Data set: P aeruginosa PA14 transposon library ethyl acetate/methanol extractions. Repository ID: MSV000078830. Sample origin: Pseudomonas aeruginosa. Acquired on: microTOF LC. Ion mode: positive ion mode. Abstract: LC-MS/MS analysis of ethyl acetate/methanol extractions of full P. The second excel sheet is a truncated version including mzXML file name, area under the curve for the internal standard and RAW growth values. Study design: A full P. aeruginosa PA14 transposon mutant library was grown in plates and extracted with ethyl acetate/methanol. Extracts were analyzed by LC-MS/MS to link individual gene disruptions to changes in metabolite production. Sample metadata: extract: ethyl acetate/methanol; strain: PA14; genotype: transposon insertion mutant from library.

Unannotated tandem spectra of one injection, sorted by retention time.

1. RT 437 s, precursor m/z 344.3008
m/z (Th) | Rel. Int.
240.2246 | 285
241.2447 | 186
245.1808 | 110
246.1899 | 151
328.2633 | 999
329.2704 | 192
330.2691 | 110
342.2391 | 372

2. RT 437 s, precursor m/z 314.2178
m/z (Th) | Rel. Int.
130.0696 | 311
172.0780 | 210
174.0784 | 275
175.0636 | 999
176.0686 | 326
186.0690 | 217
187.0603 | 188
188.0746 | 521
196.0754 | 188
312.2098 | 319

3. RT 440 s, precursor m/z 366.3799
m/z (Th) | Rel. Int.
102.0954 | 47
133.9859 | 54
158.1607 | 44
175.1206 | 40
227.8701 | 47
266.2924 | 40
284.2910 | 999
285.2926 | 426
286.2911 | 57
307.2485 | 52

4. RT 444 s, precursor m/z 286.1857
m/z (Th) | Rel. Int.
146.0589 | 75
147.0661 | 86
162.0573 | 88
175.0621 | 646
176.0672 | 257
186.0539 | 999
188.0681 | 161
199.0938 | 86
200.0748 | 119
201.0798 | 127

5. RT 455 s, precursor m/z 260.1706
m/z (Th) | Rel. Int.
146.0582 | 134
147.0677 | 179
148.0687 | 54
159.0694 | 104
175.0628 | 999
176.0688 | 136
186.0588 | 100
188.0758 | 52
189.0790 | 54
202.0878 | 89

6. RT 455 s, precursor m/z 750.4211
m/z (Th) | Rel. Int.
631.4080 | 44
653.3007 | 47
693.3467 | 107
694.3581 | 71
695.3374 | 59
709.3795 | 999
710.3875 | 319
711.3763 | 363
712.3842 | 80
713.3777 | 60

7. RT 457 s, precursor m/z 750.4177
m/z (Th) | Rel. Int.
175.0975 | 42
433.1403 | 43
667.2521 | 114
669.2067 | 55
693.3471 | 139
695.3502 | 44
709.3809 | 999
710.3872 | 307
711.3854 | 348
712.3861 | 85

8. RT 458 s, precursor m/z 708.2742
m/z (Th) | Rel. Int.
383.0833 | 148
384.0781 | 83
433.1190 | 135
651.2076 | 224
652.2001 | 93
653.1825 | 98
667.2368 | 999
668.2408 | 359
669.2359 | 461
670.2381 | 113

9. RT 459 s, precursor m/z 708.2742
m/z (Th) | Rel. Int.
299.0287 | 85
315.0569 | 116
383.0880 | 81
433.1175 | 128
651.2142 | 163
653.2087 | 84
667.2429 | 999
668.2440 | 269
669.2349 | 350
670.2318 | 88

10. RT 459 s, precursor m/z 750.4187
m/z (Th) | Rel. Int.
487.1836 | 43
651.2188 | 44
693.3522 | 112
694.3459 | 38
695.3521 | 54
709.3818 | 999
710.3901 | 406
711.3875 | 412
712.3835 | 89
719.8901 | 38

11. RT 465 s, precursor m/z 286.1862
m/z (Th) | Rel. Int.
146.0615 | 131
174.0539 | 128
175.0648 | 999
176.0664 | 199
186.0565 | 513
187.0611 | 96
188.0681 | 210
198.0934 | 153
240.2230 | 90
286.1826 | 811

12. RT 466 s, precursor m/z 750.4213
m/z (Th) | Rel. Int.
107.9621 | 62
215.0513 | 55
615.5027 | 72
631.4210 | 105
653.3064 | 70
693.3511 | 100
709.3818 | 999
710.3846 | 460
711.3971 | 217
712.3909 | 115
